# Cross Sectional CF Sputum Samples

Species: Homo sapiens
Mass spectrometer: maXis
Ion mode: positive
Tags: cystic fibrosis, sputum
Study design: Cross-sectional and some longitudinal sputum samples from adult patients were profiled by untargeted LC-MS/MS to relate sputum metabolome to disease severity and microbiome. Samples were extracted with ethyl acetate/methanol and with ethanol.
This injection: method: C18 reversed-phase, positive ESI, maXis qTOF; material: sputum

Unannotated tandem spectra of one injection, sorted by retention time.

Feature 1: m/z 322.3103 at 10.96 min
[58.950] 5; [84.050] 9; [97.051] 6; [110.075] 10; [111.064] 11; [120.015] 11; [135.049] 13; [163.114] 8; [180.143] 8; [184.883] 10; [187.087] 4; [214.116] 8; [220.171] 8; [236.051] 5; [281.227] 4; [322.311] 100

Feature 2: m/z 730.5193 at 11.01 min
[103.121] 12; [184.074] 12; [190.018] 14; [192.134] 11; [203.127] 12; [226.949] 17; [279.082] 12; [294.129] 34; [295.137] 24; [296.138] 13; [299.106] 15; [312.142] 12; [387.972] 13; [391.276] 30; [428.087] 12; [477.314] 14; [670.483] 23; [730.526] 100

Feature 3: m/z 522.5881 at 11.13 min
[90.974] 14; [96.077] 15; [115.132] 17; [120.983] 16; [135.077] 15; [149.135] 17; [177.074] 19; [194.018] 16; [215.928] 15; [218.914] 15; [233.015] 15; [234.967] 16; [270.281] 15; [284.335] 18; [381.325] 18; [507.571] 15; [520.578] 16; [522.595] 100

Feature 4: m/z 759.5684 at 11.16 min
[87.976] 14; [97.068] 17; [168.034] 14; [184.073] 100; [185.076] 44; [210.074] 15; [216.924] 27; [224.021] 14; [225.072] 18; [226.945] 23; [342.992] 15; [460.775] 14; [464.928] 15; [505.034] 16; [648.402] 16; [649.514] 18; [697.486] 15; [759.572] 79

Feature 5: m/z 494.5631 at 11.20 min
[80.946] 9; [80.958] 10; [90.981] 16; [140.902] 9; [147.008] 13; [151.044] 10; [158.963] 10; [167.007] 9; [174.050] 9; [184.891] 12; [184.977] 12; [209.825] 10; [215.989] 10; [233.036] 12; [331.011] 9; [381.258] 26; [447.157] 13; [494.560] 100

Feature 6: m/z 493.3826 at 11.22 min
[80.942] 18; [89.059] 20; [90.977] 18; [104.008] 20; [134.018] 20; [135.000] 18; [143.065] 21; [147.995] 18; [176.067] 24; [243.871] 21; [257.269] 18; [260.862] 28; [345.345] 20; [381.260] 88; [382.257] 47; [382.692] 22; [409.352] 25; [493.383] 100

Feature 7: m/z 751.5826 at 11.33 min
[228.135] 7; [251.090] 6; [252.096] 5; [253.071] 6; [256.130] 5; [274.146] 8; [284.125] 5; [292.152] 7; [302.138] 8; [320.150] 100; [320.226] 7; [321.156] 15; [322.158] 7; [338.161] 9; [450.279] 6; [748.520] 8; [749.532] 7; [749.547] 10

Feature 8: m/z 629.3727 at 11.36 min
[80.950] 14; [85.103] 9; [91.984] 10; [121.133] 9; [213.921] 9; [218.922] 10; [233.026] 16; [255.000] 16; [264.848] 13; [309.134] 9; [411.030] 8; [457.907] 8; [496.260] 10; [497.275] 9; [552.346] 9; [558.490] 23; [559.489] 14; [629.377] 100

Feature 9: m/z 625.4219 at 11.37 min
[176.063] 13; [177.118] 13; [213.056] 14; [216.922] 20; [226.953] 23; [301.172] 13; [352.914] 16; [477.667] 15; [495.265] 33; [497.272] 15; [551.329] 63; [552.340] 30; [553.341] 22; [558.490] 49; [559.494] 44; [602.031] 18; [607.393] 100; [608.399] 19

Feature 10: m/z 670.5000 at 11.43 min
[133.081] 11; [172.115] 9; [194.146] 9; [215.024] 10; [229.060] 10; [276.123] 11; [278.123] 13; [283.267] 10; [297.137] 10; [309.206] 10; [311.286] 10; [446.257] 16; [484.650] 9; [508.607] 10; [546.442] 10; [558.376] 20; [629.508] 9; [670.499] 100

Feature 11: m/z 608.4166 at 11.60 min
[158.969] 8; [160.045] 8; [190.924] 8; [230.011] 7; [233.019] 8; [253.872] 8; [254.278] 9; [266.849] 9; [276.737] 8; [284.288] 8; [293.856] 8; [317.897] 7; [338.227] 8; [355.073] 9; [575.275] 7; [601.539] 7; [605.539] 7; [608.419] 100

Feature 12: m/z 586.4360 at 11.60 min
[135.000] 18; [149.125] 15; [196.864] 17; [206.884] 15; [219.178] 25; [263.089] 14; [265.165] 14; [290.866] 14; [339.900] 15; [418.250] 46; [419.267] 15; [474.312] 100; [475.315] 48; [476.308] 29; [529.410] 14; [530.372] 55; [531.380] 20; [586.435] 18

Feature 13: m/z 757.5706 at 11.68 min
[110.103] 13; [117.092] 12; [124.088] 12; [147.025] 11; [184.070] 42; [216.902] 12; [253.068] 24; [272.767] 12; [285.018] 11; [331.125] 11; [416.050] 13; [432.246] 13; [465.320] 12; [487.991] 13; [523.009] 13; [687.486] 34; [688.484] 14; [757.569] 100

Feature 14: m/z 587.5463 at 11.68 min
[135.114] 15; [135.827] 16; [158.961] 15; [191.182] 14; [195.142] 15; [203.899] 14; [211.055] 18; [216.922] 18; [233.228] 17; [248.880] 15; [265.185] 23; [265.263] 14; [354.887] 14; [409.000] 20; [441.937] 14; [474.300] 21; [474.330] 14; [587.548] 100

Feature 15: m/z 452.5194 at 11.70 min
[96.921] 6; [104.014] 7; [133.067] 7; [147.991] 7; [151.010] 8; [156.873] 8; [193.051] 9; [195.011] 8; [198.021] 10; [203.029] 8; [231.099] 7; [242.090] 7; [256.304] 8; [257.296] 6; [284.936] 7; [310.319] 6; [316.955] 7; [452.518] 100

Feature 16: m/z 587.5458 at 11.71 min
[90.976] 10; [104.020] 10; [107.087] 13; [124.106] 10; [139.076] 11; [177.088] 11; [187.112] 12; [216.917] 14; [226.948] 18; [229.162] 13; [251.128] 12; [255.157] 10; [282.157] 10; [283.191] 20; [380.092] 10; [396.018] 10; [474.314] 13; [587.544] 100

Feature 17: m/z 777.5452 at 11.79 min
[184.071] 11; [200.116] 13; [203.128] 10; [221.086] 11; [239.098] 11; [267.082] 11; [285.098] 24; [286.093] 13; [341.155] 17; [361.290] 11; [389.216] 11; [598.468] 11; [663.472] 11; [665.411] 20; [713.518] 13; [717.511] 11; [775.528] 100; [777.548] 85

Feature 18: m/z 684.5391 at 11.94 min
[147.020] 9; [164.926] 11; [167.070] 9; [177.053] 24; [191.053] 9; [195.064] 13; [211.063] 23; [216.923] 15; [221.042] 27; [223.133] 10; [226.954] 10; [239.054] 100; [240.059] 12; [242.082] 9; [257.062] 20; [295.120] 24; [313.123] 11; [341.224] 9

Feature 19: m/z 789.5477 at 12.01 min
[124.088] 6; [207.098] 7; [215.061] 5; [226.951] 5; [279.083] 17; [297.101] 9; [349.195] 6; [353.152] 6; [354.167] 5; [355.165] 5; [663.503] 5; [678.432] 7; [729.517] 9; [731.390] 5; [786.578] 10; [787.589] 18; [787.802] 7; [789.549] 100

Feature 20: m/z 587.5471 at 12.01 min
[51.975] 6; [87.041] 7; [90.981] 5; [150.973] 6; [155.967] 5; [191.028] 6; [197.090] 11; [216.924] 7; [219.009] 6; [233.987] 6; [254.053] 7; [371.062] 6; [403.027] 6; [461.382] 6; [572.261] 6; [585.443] 11; [585.562] 6; [587.548] 100

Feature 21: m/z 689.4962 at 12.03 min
[167.073] 9; [169.047] 9; [195.071] 11; [223.054] 12; [226.949] 6; [233.020] 7; [241.070] 18; [242.074] 21; [311.293] 6; [337.939] 7; [465.238] 8; [467.279] 6; [577.379] 16; [578.377] 10; [579.382] 13; [633.435] 8; [687.553] 8; [689.496] 100

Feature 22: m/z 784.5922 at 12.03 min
[184.072] 18; [207.102] 21; [226.946] 11; [233.078] 10; [235.095] 26; [251.098] 8; [261.073] 9; [274.133] 11; [279.085] 86; [280.090] 21; [281.094] 13; [297.095] 100; [298.099] 16; [299.109] 9; [318.134] 13; [336.142] 16; [353.156] 52; [354.164] 13

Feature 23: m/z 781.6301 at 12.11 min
[207.100] 16; [217.093] 6; [233.077] 7; [235.096] 20; [246.146] 6; [261.074] 8; [279.085] 69; [290.142] 10; [291.150] 9; [297.096] 100; [298.102] 17; [336.144] 15; [353.158] 59; [409.219] 8; [410.217] 7; [663.500] 21; [664.495] 9; [665.488] 11

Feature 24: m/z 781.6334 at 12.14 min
[207.104] 13; [217.085] 18; [218.089] 10; [233.082] 17; [235.093] 10; [261.074] 10; [279.084] 50; [279.121] 9; [290.137] 13; [291.136] 10; [297.096] 100; [298.103] 16; [318.132] 11; [336.143] 17; [337.149] 15; [353.158] 57; [521.384] 11; [663.491] 14

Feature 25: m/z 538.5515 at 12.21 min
[80.946] 21; [138.907] 19; [177.088] 13; [190.018] 21; [198.859] 14; [200.947] 13; [216.921] 25; [218.917] 19; [266.805] 15; [280.178] 16; [281.294] 36; [282.278] 87; [283.283] 25; [299.305] 39; [328.342] 13; [492.550] 13; [536.576] 100; [536.680] 13

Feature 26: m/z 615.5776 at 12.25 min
[115.077] 17; [157.117] 17; [176.067] 25; [216.925] 35; [224.111] 17; [243.947] 27; [286.011] 17; [287.008] 18; [300.055] 22; [301.056] 18; [346.985] 16; [352.887] 17; [355.064] 22; [357.070] 60; [358.067] 20; [359.022] 16; [403.982] 19; [615.579] 100

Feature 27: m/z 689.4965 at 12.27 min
[151.072] 12; [163.960] 11; [165.105] 13; [195.061] 17; [197.078] 19; [216.923] 17; [222.148] 13; [226.945] 21; [241.071] 28; [318.870] 14; [331.940] 12; [384.247] 11; [390.955] 14; [466.242] 13; [499.889] 12; [577.372] 30; [580.384] 15; [689.497] 100

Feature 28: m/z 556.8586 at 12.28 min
[82.944] 36; [87.049] 36; [90.977] 85; [104.006] 36; [152.013] 39; [162.997] 52; [176.068] 39; [179.088] 39; [206.897] 36; [217.082] 41; [218.922] 52; [253.265] 39; [257.216] 36; [259.962] 38; [270.281] 35; [327.263] 35; [509.549] 100; [553.791] 44

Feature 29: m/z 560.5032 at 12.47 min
[132.992] 10; [145.020] 11; [145.104] 11; [150.932] 10; [158.964] 15; [177.125] 10; [195.970] 16; [202.899] 13; [208.889] 11; [259.747] 12; [261.011] 10; [275.057] 10; [280.917] 13; [281.287] 12; [345.768] 11; [357.657] 11; [376.875] 10; [560.508] 100

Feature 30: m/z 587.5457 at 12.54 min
[124.088] 12; [133.088] 12; [162.046] 12; [182.896] 12; [216.927] 12; [218.917] 14; [226.947] 24; [230.075] 12; [232.894] 11; [283.314] 12; [303.947] 13; [337.113] 14; [350.039] 12; [369.169] 13; [386.756] 14; [459.334] 15; [515.827] 14; [587.550] 100
